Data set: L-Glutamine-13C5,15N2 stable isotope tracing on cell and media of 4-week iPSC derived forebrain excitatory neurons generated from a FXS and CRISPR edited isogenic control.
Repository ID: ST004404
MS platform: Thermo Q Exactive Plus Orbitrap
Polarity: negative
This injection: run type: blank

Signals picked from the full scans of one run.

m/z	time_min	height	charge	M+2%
104.024	10.52	5.1e4	-	-
82.945	10.52	5.0e4	-	-
340.931	10.53	6.4e4	-	-
118.997	10.55	1.5e5	-	-
94.003	10.55	8.5e4	-	-
168.960	10.55	8.2e4	-	-
158.009	10.55	6.9e4	-	-
216.934	10.55	6.2e4	-	-
269.943	10.57	9.4e4	-	-
88.989	10.57	6.9e4	-	-
136.050	10.60	4.1e5	1	-
209.975	10.60	2.4e5	-	-
290.947	10.60	1.9e5	-	-
222.934	10.60	8.9e4	-	-
135.019	10.60	8.4e4	-	-
135.030	10.60	7.9e4	-	-
169.051	10.60	7.2e4	-	-
202.941	10.60	6.7e4	-	-
192.961	10.60	6.6e4	-	-
176.046	10.60	6.4e4	-	-
321.008	10.60	5.3e4	-	-
367.927	10.60	5.2e4	-	-
397.147	10.60	5.2e4	1	-
287.954	10.60	5.3e5	-	-
270.939	10.60	3.6e5	-	-
289.949	10.60	2.1e5	-	-
348.917	10.60	9.8e4	-	-
244.929	10.60	6.4e4	-	-
312.943	10.60	6.1e4	-	-
148.954	10.62	1.8e5	-	-
150.961	10.62	1.7e5	-	-
128.967	10.62	1.6e5	-	-
198.954	10.62	1.3e5	-	-
262.953	10.62	1.3e5	-	-
138.986	10.62	1.1e5	-	-
298.917	10.62	9.4e4	-	-
419.129	10.62	6.9e4	-	-
203.057	10.62	6.4e4	-	-
144.944	10.62	6.1e4	-	-
366.927	10.65	2.7e5	-	-
208.937	10.67	1.8e5	-	-
365.931	10.67	7.8e4	-	-
230.919	10.67	5.0e4	-	-
389.985	10.67	7.2e4	-	-
390.982	10.69	3.0e5	1	4
136.951	10.69	8.3e4	-	-
328.887	10.69	5.1e4	-	-
131.035	10.72	4.8e5	-	-
134.915	10.72	6.2e4	-	-
153.066	10.72	6.1e4	-	-
135.970	10.72	5.3e4	-	-
96.955	10.74	2.8e5	-	-
79.956	10.74	1.3e5	-	-
96.954	10.74	1.2e5	-	-
306.998	10.74	6.3e4	-	-
149.054	10.74	6.0e4	-	-
106.980	10.74	5.6e4	-	-
195.926	10.77	2.1e5	-	-
456.809	10.77	1.8e5	-	-
314.877	10.77	1.1e5	-	-
227.107	10.77	5.6e4	-	-
623.036	10.77	5.1e4	1	13
336.859	10.79	5.2e5	1	13
176.916	10.79	2.5e5	-	-
218.905	10.79	2.1e5	-	-
196.931	10.79	2.0e5	-	-
236.883	10.79	1.5e5	-	-
434.814	10.79	1.2e5	1	-
330.842	10.79	1.2e5	-	-
254.894	10.79	1.0e5	-	-
211.073	10.79	7.4e4	-	-
316.861	10.79	6.6e4	-	-
450.790	10.79	5.7e4	-	-
434.826	10.79	5.3e4	-	-
314.865	10.79	2.4e5	-	-
97.958	10.81	3.8e5	-	-
79.956	10.81	1.6e5	-	-
232.883	10.81	1.3e5	-	-
216.897	10.81	1.1e5	-	-
135.029	10.81	8.7e4	-	-
352.833	10.81	8.2e4	-	-
169.051	10.81	7.9e4	-	-
132.019	10.81	7.7e4	-	-
115.014	10.81	7.1e4	-	-
162.030	10.81	6.4e4	-	-
199.073	10.81	6.4e4	-	-
180.077	10.81	6.2e4	-	-
203.057	10.81	6.1e4	-	-
170.046	10.81	6.1e4	-	-
126.019	10.81	6.1e4	-	-
218.944	10.81	6.0e4	-	-
122.071	10.81	6.0e4	-	-
136.050	10.84	5.2e5	1	-
176.932	10.84	1.4e5	-	-
175.936	10.84	1.4e5	-	-
142.040	10.84	7.3e4	-	-
172.051	10.84	6.9e4	-	-
72.008	10.84	6.7e4	-	-
149.035	10.84	6.6e4	-	-
336.847	10.84	6.2e4	1	14
155.035	10.84	6.2e4	-	-
176.046	10.84	5.7e4	-	-
207.014	10.86	4.0e5	-	-
238.891	10.86	1.5e5	-	-
358.841	10.86	9.4e4	-	-
238.879	10.86	9.1e4	-	-
152.917	10.86	7.3e4	-	-
93.000	10.86	6.9e4	-	-
117.045	10.86	5.8e4	-	-
149.071	10.86	5.7e4	-	-
217.073	10.86	5.3e4	-	-
260.873	10.87	8.6e4	-	-
270.926	10.89	2.1e5	-	-
136.939	10.89	1.5e5	-	-
254.911	10.89	7.3e4	-	-
253.914	10.89	5.9e4	-	-
122.975	10.89	5.8e4	-	-
109.076	10.89	5.3e4	-	-
348.903	10.89	9.1e4	-	-
389.985	10.89	7.2e4	-	-
330.892	10.89	5.4e4	-	-
390.982	10.91	2.6e5	1	4
158.934	10.91	1.8e5	-	-
173.008	10.91	1.3e5	-	-
427.100	10.91	1.2e5	1	-
405.119	10.91	1.2e5	-	-
176.001	10.91	1.1e5	-	-
135.011	10.91	5.9e4	-	-
140.071	10.91	5.7e4	-	-
115.002	10.91	5.2e4	-	-
311.169	10.92	2.6e5	-	-
265.148	10.92	1.2e5	1	-
297.153	10.92	1.1e5	1	-
339.200	10.92	9.2e4	1	-
325.185	10.94	2.6e5	1	-
406.903	10.94	1.5e5	1	22
224.906	10.94	6.8e4	-	-
165.018	10.94	6.1e4	-	-
316.115	10.96	9.1e4	-	-
208.934	10.96	8.6e4	-	-
131.035	10.98	4.4e5	-	-
170.996	10.98	1.8e5	-	-
195.051	10.98	6.7e4	-	-
101.034	10.98	5.2e4	-	-
239.101	11.01	2.5e5	1	-
217.119	11.01	1.9e5	-	-
141.018	11.01	5.8e4	-	-
427.136	11.01	6.6e4	1	-
219.088	11.11	6.9e4	-	-
182.046	11.11	6.8e4	-	-
187.073	11.11	6.0e4	-	-
218.068	11.11	5.5e4	-	-
158.054	11.11	5.3e4	-	-
269.116	11.11	5.2e4	-	-
212.057	11.11	5.1e4	-	-
232.925	11.13	2.6e5	-	-
155.946	11.13	7.9e4	-	-
76.003	11.13	7.6e4	-	-
246.100	11.13	5.2e4	-	-
97.003	11.13	5.1e4	-	-
104.034	11.13	5.0e4	-	-
148.062	11.18	5.9e4	-	-
106.980	11.23	6.0e4	-	-
204.913	11.23	5.6e4	-	-
178.933	11.23	5.3e4	-	-
135.030	11.25	7.0e4	-	-
165.066	11.30	6.4e4	-	-
208.097	11.30	5.7e4	-	-
151.075	11.30	5.4e4	-	-
188.093	11.35	1.1e5	-	-
158.054	11.35	8.8e4	-	-
197.057	11.35	7.0e4	-	-
258.100	11.35	6.4e4	-	-
231.088	11.35	6.3e4	-	-
273.111	11.35	6.3e4	-	-
248.079	11.35	6.0e4	-	-
186.067	11.35	6.0e4	-	-
123.066	11.35	5.9e4	-	-
215.068	11.35	5.5e4	-	-
181.051	11.35	5.5e4	-	-
215.057	11.35	5.4e4	-	-
152.082	11.35	5.3e4	-	-
187.073	11.35	5.3e4	-	-
164.057	11.35	5.1e4	-	-
135.030	11.37	1.3e5	-	-
118.003	11.37	8.5e4	-	-
159.102	11.40	6.2e4	-	-
107.060	11.40	5.3e4	-	-
221.068	11.40	5.1e4	-	-
132.983	11.42	5.9e4	-	-
172.976	11.42	5.5e4	-	-
158.943	11.47	5.4e4	-	-
122.975	11.47	5.3e4	-	-
199.098	11.47	5.3e4	-	-
228.089	11.49	2.6e5	-	-
191.093	11.49	2.0e5	-	-
162.078	11.49	1.6e5	-	-
243.100	11.49	1.4e5	-	-
255.100	11.49	1.2e5	-	-
229.084	11.49	1.2e5	-	-
232.084	11.49	1.1e5	-	-
240.089	11.49	1.1e5	-	-
189.041	11.49	1.1e5	-	-
224.094	11.49	1.1e5	-	-
269.116	11.49	7.8e4	-	-
252.100	11.49	6.9e4	-	-
195.067	11.49	5.7e4	-	-
256.084	11.49	5.5e4	-	-
281.116	11.49	5.5e4	-	-
226.109	11.49	5.2e4	-	-
283.095	11.49	5.1e4	-	-
251.105	11.50	6.7e4	-	-
227.105	11.50	6.2e4	-	-
186.078	11.52	5.4e5	1	-
93.008	11.52	5.2e5	-	-
110.035	11.52	5.0e5	-	-
189.077	11.52	4.7e5	-	-
160.051	11.52	3.9e5	-	-
144.056	11.52	3.7e5	-	-
198.078	11.52	3.7e5	-	-
146.071	11.52	3.3e5	-	-
164.046	11.52	3.0e5	-	-
216.089	11.52	2.9e5	-	-
201.078	11.52	2.8e5	-	-
117.019	11.52	2.7e5	-	-
184.062	11.52	2.6e5	-	-
108.055	11.52	2.5e5	-	-
214.073	11.52	2.5e5	-	-
140.045	11.52	2.1e5	-	-
135.030	11.52	2.0e5	-	-
196.062	11.52	2.0e5	-	-
161.082	11.52	2.0e5	-	-
183.067	11.52	1.9e5	-	-
213.089	11.52	1.9e5	-	-
200.094	11.52	1.7e5	-	-
89.013	11.52	1.7e5	-	-
174.078	11.52	1.7e5	-	-
200.057	11.52	1.6e5	-	-
135.067	11.52	1.6e5	-	-
164.082	11.52	1.6e5	-	-
156.056	11.52	1.6e5	-	-
199.073	11.52	1.5e5	-	-
149.035	11.52	1.3e5	-	-
158.071	11.52	1.3e5	-	-
172.051	11.52	1.3e5	-	-
169.051	11.52	1.3e5	-	-
76.003	11.52	1.3e5	-	-
190.062	11.52	1.3e5	-	-
211.073	11.52	1.3e5	-	-
115.014	11.52	1.2e5	-	-
115.029	11.52	1.2e5	-	-
148.062	11.52	1.2e5	-	-
162.030	11.52	1.1e5	-	-
104.024	11.52	1.1e5	-	-
213.078	11.52	1.1e5	-	-
180.077	11.52	1.1e5	-	-
242.105	11.52	1.1e5	-	-
218.068	11.52	1.1e5	-	-
167.057	11.52	9.7e4	-	-
123.030	11.52	9.6e4	-	-
192.077	11.52	9.4e4	-	-
126.030	11.52	9.4e4	-	-
84.019	11.52	9.2e4	-	-
215.093	11.52	8.9e4	-	-
168.041	11.52	8.6e4	-	-
207.088	11.52	8.2e4	-	-
212.057	11.52	8.1e4	-	-
197.083	11.52	7.9e4	-	-
163.050	11.52	7.6e4	-	-
201.089	11.52	7.5e4	-	-
108.032	11.52	7.5e4	-	-
76.987	11.52	7.5e4	-	-
178.073	11.52	7.4e4	-	-
137.071	11.52	7.3e4	-	-
164.065	11.52	6.5e4	-	-
167.045	11.52	6.2e4	-	-
194.056	11.52	6.1e4	-	-
264.100	11.52	5.4e4	-	-
217.084	11.52	5.2e4	-	-
149.082	11.52	5.1e4	-	-
172.062	11.54	3.8e5	-	-
138.066	11.54	3.4e5	-	-
94.003	11.54	2.5e5	-	-
120.019	11.54	2.5e5	-	-
210.078	11.54	2.5e5	-	-
96.055	11.54	2.1e5	-	-
205.073	11.54	2.0e5	-	-
185.082	11.54	1.9e5	-	-
137.046	11.54	1.8e5	-	-
158.035	11.54	1.6e5	-	-
203.093	11.54	1.6e5	-	-
159.030	11.54	1.6e5	-	-
94.040	11.54	1.3e5	-	-
155.035	11.54	1.2e5	-	-
118.003	11.54	1.1e5	-	-
170.046	11.54	1.0e5	-	-
149.054	11.54	9.9e4	-	-
97.003	11.54	9.5e4	-	-
146.046	11.54	9.3e4	-	-
153.030	11.54	8.6e4	-	-
93.044	11.54	8.6e4	-	-
182.056	11.54	8.3e4	-	-
79.029	11.54	8.2e4	-	-
123.038	11.54	8.0e4	-	-
187.073	11.54	8.0e4	-	-
267.100	11.54	7.9e4	-	-
84.027	11.54	7.9e4	-	-
141.029	11.54	7.8e4	-	-
194.939	11.54	7.7e4	-	-
253.084	11.54	7.6e4	-	-
271.095	11.54	7.5e4	-	-
234.099	11.54	7.4e4	-	-
152.082	11.54	6.8e4	-	-
119.043	11.54	6.7e4	-	-
164.057	11.54	6.5e4	-	-
231.100	11.54	6.1e4	-	-
266.116	11.54	6.1e4	-	-
192.088	11.54	6.0e4	-	-
126.904	11.54	5.5e4	-	-
226.084	11.54	5.3e4	-	-
239.069	11.54	5.3e4	-	-
221.068	11.54	5.3e4	-	-
257.080	11.54	5.3e4	-	-
238.084	11.54	5.0e4	-	-
122.966	11.57	1.4e5	-	-
149.071	11.57	6.7e4	-	-
110.071	11.57	5.6e4	-	-
168.077	11.57	5.3e4	-	-
258.921	11.57	5.2e4	-	-
131.081	11.59	9.5e4	-	-
156.894	11.59	5.7e4	-	-
151.070	11.59	5.0e4	-	-
148.961	11.61	5.0e4	-	-
165.018	11.64	5.2e4	-	-
172.976	11.66	5.2e4	-	-
119.060	11.69	1.7e5	-	-
185.046	11.69	1.3e5	-	-
218.104	11.69	8.1e4	-	-
144.019	11.69	7.3e4	-	-
139.974	11.69	6.9e4	-	-
257.116	11.69	6.9e4	-	-
178.073	11.69	6.5e4	-	-
182.056	11.69	6.5e4	-	-
131.043	11.69	6.0e4	-	-
192.088	11.69	5.1e4	-	-
105.018	11.69	5.0e4	-	-
220.084	11.71	9.7e4	-	-
316.848	11.71	7.6e4	-	-
180.041	11.71	6.5e4	-	-
222.078	11.71	5.8e4	-	-
186.067	11.71	5.4e4	-	-
127.075	11.71	5.0e4	-	-
318.849	11.73	1.1e5	-	-
314.848	11.73	6.0e4	-	-
82.945	11.73	6.0e4	-	-
185.111	11.73	5.7e4	-	-
268.925	11.73	5.4e4	-	-
141.018	11.76	5.4e4	-	-
254.105	11.76	5.2e4	-	-
238.870	11.78	4.5e5	-	-
234.872	11.78	4.3e5	-	-
239.871	11.78	2.8e5	-	-
236.870	11.78	2.7e5	-	-
79.029	11.78	9.4e4	-	-
160.892	11.78	8.8e4	-	-
315.849	11.78	8.1e4	-	-
312.850	11.78	7.0e4	-	-
135.970	11.78	5.2e4	-	-
237.871	11.81	4.6e5	-	-
242.873	11.81	2.6e5	-	-
239.105	11.81	8.2e4	-	-
149.071	11.81	7.1e4	-	-
206.068	11.81	7.0e4	-	-
159.893	11.81	6.9e4	-	-
172.976	11.81	6.7e4	-	-
215.057	11.81	6.2e4	-	-
106.048	11.83	6.1e4	-	-
162.893	11.86	1.0e5	-	-
198.954	11.86	6.4e4	-	-
286.923	11.86	5.3e4	-	-
180.957	11.88	2.2e5	-	-
246.930	11.88	1.1e5	-	-
156.942	11.88	1.1e5	-	-
158.060	11.88	7.0e4	-	-
162.959	11.90	3.4e5	-	-
237.090	11.90	1.2e5	-	-
215.068	11.90	8.0e4	-	-
164.065	11.90	7.8e4	-	-
282.111	11.90	7.0e4	-	-
76.987	11.90	6.8e4	-	-
227.068	11.90	6.6e4	-	-
125.071	11.90	6.5e4	-	-
222.915	11.90	5.1e4	-	-
196.935	11.90	5.0e4	-	-
362.023	11.93	1.2e5	1	4
141.018	11.93	7.6e4	-	-
178.933	11.93	6.9e4	-	-
208.934	11.93	6.6e4	-	-
238.949	11.93	5.6e4	-	-
126.904	11.93	5.4e4	-	-
